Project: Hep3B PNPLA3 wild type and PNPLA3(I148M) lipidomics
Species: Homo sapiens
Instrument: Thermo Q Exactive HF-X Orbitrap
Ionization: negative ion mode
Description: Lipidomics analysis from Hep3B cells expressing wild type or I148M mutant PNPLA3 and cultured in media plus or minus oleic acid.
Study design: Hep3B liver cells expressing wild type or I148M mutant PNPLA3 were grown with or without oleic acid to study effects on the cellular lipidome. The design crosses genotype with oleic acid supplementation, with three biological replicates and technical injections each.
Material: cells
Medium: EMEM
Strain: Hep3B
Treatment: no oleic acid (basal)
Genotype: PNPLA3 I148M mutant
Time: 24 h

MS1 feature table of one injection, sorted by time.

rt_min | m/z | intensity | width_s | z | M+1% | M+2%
8.16 | 903.5584 | 6.9e4 | 5 | 1 | 50 | -
8.19 | 901.5451 | 1.3e5 | 6 | 1 | 42 | -
8.20 | 767.4865 | 4.4e4 | 7 | 1 | 66 | -
8.22 | 221.8784 | 5.8e4 | 114 | - | - | -
8.22 | 1243.7149 | 5.3e4 | 6 | 1 | 54 | -
8.23 | 228.9053 | 3.3e5 | 97 | - | - | -
8.23 | 829.4875 | 1.7e5 | 6 | 1 | 50 | 16
8.25 | 805.5019 | 3.5e5 | 7 | 1 | 58 | 17
8.25 | 842.5555 | 2.4e5 | 21 | 1 | 51 | -
8.25 | 866.5554 | 6.7e4 | 13 | 1 | 57 | -
8.30 | 843.5180 | 1.3e5 | 19 | 1 | 63 | -
8.30 | 766.5250 | 4.8e4 | 11 | - | - | -
8.33 | 869.5744 | 5.9e4 | 21 | 1 | 52 | -
8.34 | 744.4893 | 8.1e4 | 26 | - | - | -
8.36 | 754.5027 | 6.5e4 | 10 | 1 | 62 | -
8.37 | 778.5020 | 6.0e4 | 11 | 1 | 50 | -
8.37 | 212.9644 | 4.9e4 | 99 | - | - | -
8.39 | 868.5705 | 1.1e5 | 31 | - | - | -
8.39 | 731.4882 | 9.6e4 | 8 | 1 | 44 | -
8.39 | 691.4555 | 9.5e4 | 9 | - | - | -
8.39 | 690.4507 | 7.9e4 | 7 | - | - | -
8.39 | 806.4917 | 6.5e4 | 6 | - | - | -
8.39 | 735.5300 | 6.4e4 | 9 | 1 | 42 | -
8.39 | 896.5447 | 6.3e4 | 13 | 1 | 68 | -
8.39 | 704.4508 | 4.9e4 | 16 | - | - | -
8.40 | 844.5671 | 6.7e4 | 24 | - | - | -
8.40 | 708.4838 | 5.9e4 | 9 | - | - | -
8.40 | 229.9054 | 4.7e4 | 44 | - | - | -
8.40 | 923.4902 | 3.8e4 | 6 | - | - | -
8.42 | 721.4860 | 9.3e4 | 25 | 1 | 33 | -
8.42 | 820.5702 | 5.5e4 | 14 | 1 | 37 | -
8.42 | 791.4874 | 4.1e4 | 6 | 1 | 54 | -
8.43 | 763.5607 | 1.1e5 | 18 | 1 | 55 | -
8.43 | 1082.6487 | 5.7e4 | 7 | 1 | 93 | -
8.45 | 1269.7318 | 1.4e5 | 7 | 1 | 73 | 32
8.45 | 818.5548 | 4.5e4 | 14 | 1 | 58 | -
8.45 | 1137.6899 | 3.9e4 | 6 | 1 | 53 | -
8.45 | 709.4863 | 3.9e4 | 7 | - | - | -
8.46 | 804.5181 | 7.7e4 | 11 | 1 | 33 | -
8.46 | 576.4034 | 4.0e4 | 7 | - | - | -
8.48 | 780.5183 | 1.2e5 | 12 | 1 | 50 | -
8.49 | 214.4302 | 5.2e4 | 17 | - | - | -
8.51 | 731.5345 | 1.1e5 | 19 | - | - | -
8.52 | 769.5038 | 2.4e5 | 14 | 1 | 51 | 17
8.52 | 864.5006 | 6.7e4 | 12 | 1 | 56 | -
8.54 | 520.3768 | 3.0e5 | 9 | 1 | 32 | -
8.54 | 945.2033 | 8.5e4 | 4 | 1 | 56 | 51
8.54 | 831.5113 | 4.5e4 | 5 | - | - | -
8.55 | 1040.6373 | 1.6e5 | 6 | 1 | 53 | 23
8.55 | 779.4712 | 4.4e4 | 5 | - | - | -
8.55 | 780.4796 | 4.0e4 | 6 | - | - | -
8.57 | 920.5955 | 1.0e5 | 6 | 1 | 65 | -
8.57 | 355.3218 | 8.2e4 | 7 | - | - | -
8.57 | 764.4995 | 5.9e4 | 5 | 1 | 38 | -
8.57 | 492.3822 | 5.6e4 | 10 | - | - | -
8.61 | 761.5451 | 3.5e5 | 9 | 1 | 46 | -
8.61 | 717.4714 | 1.9e5 | 8 | 1 | 47 | -
8.61 | 329.0324 | 1.7e5 | 106 | - | - | -
8.61 | 734.4992 | 6.8e4 | 5 | - | - | -
8.61 | 732.5376 | 4.4e4 | 21 | - | - | -
8.64 | 348.9539 | 7.0e4 | 39 | - | - | -
8.66 | 550.3876 | 1.0e5 | 6 | 1 | 26 | -
8.66 | 218.8774 | 5.4e4 | 104 | - | - | -
8.66 | 242.9943 | 4.2e4 | 11 | - | - | -
8.67 | 958.5035 | 4.8e4 | 13 | 1 | 58 | -
8.69 | 1370.7783 | 1.7e5 | 6 | 1 | 67 | 28
8.69 | 869.5341 | 1.5e5 | 6 | 1 | 63 | 28
8.69 | 1026.4909 | 4.0e4 | 6 | - | - | -
8.71 | 890.5159 | 1.2e5 | 12 | 1 | 47 | 28
8.71 | 522.3929 | 1.0e5 | 7 | 1 | 40 | -
8.71 | 872.5446 | 1.0e5 | 12 | 1 | 57 | -
8.71 | 691.5545 | 6.0e4 | 24 | - | - | -
8.71 | 757.5017 | 4.6e4 | 25 | - | - | -
8.72 | 901.5444 | 1.5e5 | 6 | 1 | 66 | -
8.74 | 693.4709 | 1.4e5 | 8 | 1 | 51 | -
8.74 | 594.4351 | 5.5e4 | 8 | - | - | -
8.74 | 850.5446 | 5.4e4 | 15 | - | - | -
8.74 | 929.4772 | 4.2e4 | 8 | - | - | -
8.77 | 666.4504 | 1.7e5 | 8 | 1 | 45 | -
8.77 | 861.4900 | 1.2e5 | 8 | 1 | 45 | -
8.77 | 264.9342 | 9.0e4 | 32 | - | - | -
8.77 | 430.0687 | 6.6e4 | 36 | - | - | -
8.78 | 610.4451 | 2.3e5 | 16 | - | - | -
8.78 | 893.5181 | 9.0e4 | 6 | - | - | -
8.78 | 778.5020 | 6.3e4 | 8 | - | - | -
8.78 | 204.9699 | 5.1e4 | 6 | - | - | -
8.78 | 297.0590 | 4.2e4 | 99 | - | - | -
8.78 | 845.5315 | 3.8e4 | 5 | - | - | -
8.80 | 1066.6531 | 3.8e5 | 6 | 1 | 74 | 20
8.80 | 802.4638 | 2.3e5 | 7 | 1 | 40 | -
8.80 | 842.5547 | 1.5e5 | 10 | - | - | -
8.80 | 840.6211 | 1.0e5 | 15 | - | - | -
8.80 | 842.6306 | 6.3e4 | 17 | - | - | -
8.80 | 239.0921 | 6.1e4 | 63 | - | - | -
8.80 | 243.1597 | 4.6e4 | 17 | - | - | -
8.80 | 329.2331 | 4.0e4 | 13 | - | - | -
8.81 | 212.9787 | 3.5e5 | 126 | - | - | -
8.81 | 831.5045 | 9.9e4 | 17 | - | - | -
8.81 | 784.4902 | 6.7e4 | 10 | - | - | -
8.81 | 762.5071 | 6.4e4 | 15 | - | - | -
8.81 | 870.4515 | 6.3e4 | 8 | - | - | -
8.81 | 236.9297 | 5.4e4 | 36 | - | - | -
8.83 | 244.9851 | 1.4e5 | 138 | - | - | -
8.83 | 839.6185 | 1.1e5 | 18 | - | - | -
8.83 | 923.4905 | 8.6e4 | 5 | - | - | -
8.83 | 383.3529 | 5.0e4 | 24 | - | - | -
8.84 | 859.5872 | 3.8e5 | 15 | - | - | -
8.84 | 249.9635 | 2.6e5 | 67 | 1 | 24 | -
8.84 | 815.5608 | 1.4e5 | 20 | 1 | 56 | -
8.84 | 1017.4635 | 9.0e4 | 4 | - | - | -
8.84 | 611.4488 | 8.9e4 | 16 | - | - | -
8.84 | 949.4716 | 7.5e4 | 15 | 1 | 67 | -
8.84 | 866.5557 | 6.5e4 | 11 | 1 | 59 | -
8.84 | 239.1285 | 4.8e4 | 22 | - | - | -
8.86 | 955.4920 | 2.1e5 | 10 | - | - | -
8.86 | 718.5739 | 1.3e5 | 25 | - | - | -
8.86 | 681.6152 | 1.3e5 | 13 | - | - | -
8.86 | 898.5602 | 9.0e4 | 12 | 1 | 77 | -
8.86 | 216.8791 | 7.9e4 | 22 | - | - | -
8.86 | 819.0869 | 6.1e4 | 7 | - | - | -
8.86 | 233.9302 | 5.9e4 | 25 | - | - | -
8.86 | 215.1283 | 5.6e4 | 35 | - | - | -
8.87 | 816.6075 | 1.1e5 | 14 | - | - | -
8.87 | 829.5921 | 1.1e5 | 16 | - | - | -
8.87 | 819.6094 | 1.1e5 | 7 | - | - | -
8.87 | 889.5120 | 8.6e4 | 12 | - | - | -
8.87 | 868.5697 | 8.5e4 | 13 | - | - | -
8.87 | 743.5949 | 8.1e4 | 14 | - | - | -
8.87 | 754.5032 | 5.5e4 | 10 | - | - | -
8.87 | 271.2278 | 4.5e4 | 18 | - | - | -
8.89 | 812.5857 | 1.1e5 | 20 | - | - | -
8.89 | 704.4511 | 6.1e4 | 10 | - | - | -
8.89 | 1640.0424 | 5.6e4 | 5 | 1 | 65 | -
8.89 | 227.9814 | 5.6e4 | 31 | - | - | -
8.89 | 242.1758 | 4.6e4 | 24 | - | - | -
8.89 | 204.8797 | 4.1e4 | 9 | - | - | -
8.89 | 248.8877 | 3.9e4 | 15 | - | - | -
8.90 | 271.0158 | 3.1e5 | 60 | - | - | -
8.90 | 407.1684 | 1.3e5 | 26 | - | - | -
8.90 | 214.4261 | 1.3e5 | 7 | - | - | -
8.90 | 826.5315 | 4.8e4 | 14 | - | - | -
8.90 | 228.9937 | 4.0e4 | 39 | - | - | -
8.92 | 749.6021 | 2.8e5 | 16 | - | - | -
8.92 | 743.4869 | 2.7e5 | 6 | 1 | 70 | -
8.92 | 949.5081 | 9.3e4 | 6 | - | - | -
8.92 | 861.5921 | 9.2e4 | 12 | - | - | -
8.92 | 682.6180 | 7.9e4 | 5 | - | - | -
8.92 | 664.4200 | 7.7e4 | 7 | - | - | -
8.92 | 219.8782 | 7.5e4 | 118 | - | - | -
8.92 | 595.3248 | 7.2e4 | 18 | - | - | -
8.92 | 684.4610 | 6.4e4 | 24 | - | - | -
8.92 | 1153.4364 | 6.1e4 | 7 | - | - | -
8.92 | 1091.4665 | 6.0e4 | 15 | - | - | -
8.92 | 221.1542 | 5.7e4 | 18 | - | - | -
8.92 | 756.5175 | 5.7e4 | 14 | - | - | -
8.92 | 227.0921 | 5.6e4 | 21 | - | - | -
8.92 | 826.3988 | 4.9e4 | 10 | - | - | -
8.92 | 812.7232 | 4.7e4 | 8 | - | - | -
8.92 | 789.5282 | 4.6e4 | 14 | - | - | -
8.92 | 204.8844 | 4.1e4 | 7 | - | - | -
8.92 | 204.9398 | 4.0e4 | 37 | - | - | -
8.93 | 811.5821 | 2.4e5 | 18 | - | - | -
8.93 | 904.6007 | 2.1e5 | 9 | 1 | 44 | -
8.93 | 766.5245 | 1.4e5 | 15 | - | - | -
8.93 | 473.2823 | 1.4e5 | 13 | 1 | 37 | -
8.93 | 895.5489 | 1.3e5 | 5 | - | - | -
8.93 | 956.4961 | 1.2e5 | 13 | 1 | 39 | -
8.93 | 1023.4796 | 1.0e5 | 13 | 1 | 72 | -
8.93 | 841.6273 | 1.0e5 | 16 | - | - | -
8.93 | 743.6343 | 7.0e4 | 21 | - | - | -
8.93 | 236.1051 | 6.8e4 | 16 | - | - | -
8.93 | 315.2535 | 4.3e4 | 25 | - | - | -
8.93 | 230.9311 | 3.9e4 | 16 | - | - | -
8.95 | 922.5606 | 8.4e4 | 10 | 1 | 69 | -
8.96 | 750.6059 | 1.3e5 | 17 | 1 | 44 | -
8.96 | 843.5032 | 1.1e5 | 6 | - | - | -
8.96 | 326.1873 | 4.4e4 | 13 | - | - | -
8.98 | 620.4506 | 3.4e5 | 7 | 1 | 38 | -
8.98 | 857.5178 | 2.1e5 | 7 | 1 | 57 | -
8.98 | 552.4628 | 1.7e5 | 7 | 1 | 31 | -
8.98 | 710.4771 | 1.4e5 | 10 | 1 | 56 | -
8.98 | 1257.7313 | 9.2e4 | 10 | 1 | 70 | -
8.98 | 802.4639 | 6.0e4 | 7 | - | - | -
8.98 | 727.6478 | 5.5e4 | 12 | - | - | -
8.99 | 787.5222 | 2.6e5 | 13 | 1 | 56 | -
8.99 | 760.5145 | 1.2e5 | 15 | 1 | 48 | -
8.99 | 767.5269 | 5.8e4 | 13 | - | - | -
8.99 | 694.4293 | 4.1e4 | 12 | - | - | -
8.99 | 917.4817 | 4.0e4 | 6 | - | - | -
9.03 | 956.5617 | 9.3e4 | 6 | 1 | 67 | -
9.03 | 446.9057 | 3.9e4 | 10 | - | - | -
9.03 | 781.5224 | 3.8e4 | 12 | - | - | -
9.04 | 348.9538 | 5.4e4 | 8 | - | - | -
9.06 | 1354.7835 | 2.4e5 | 6 | 1 | 78 | 39
9.07 | 220.8770 | 7.9e4 | 127 | - | - | -
9.07 | 834.5097 | 6.2e4 | 6 | - | - | -
9.07 | 212.9644 | 5.7e4 | 10 | - | - | -
9.09 | 758.5425 | 8.3e4 | 8 | 1 | 47 | -
9.09 | 815.5610 | 5.2e4 | 6 | - | - | -
9.10 | 813.4914 | 1.1e5 | 14 | 1 | 77 | -
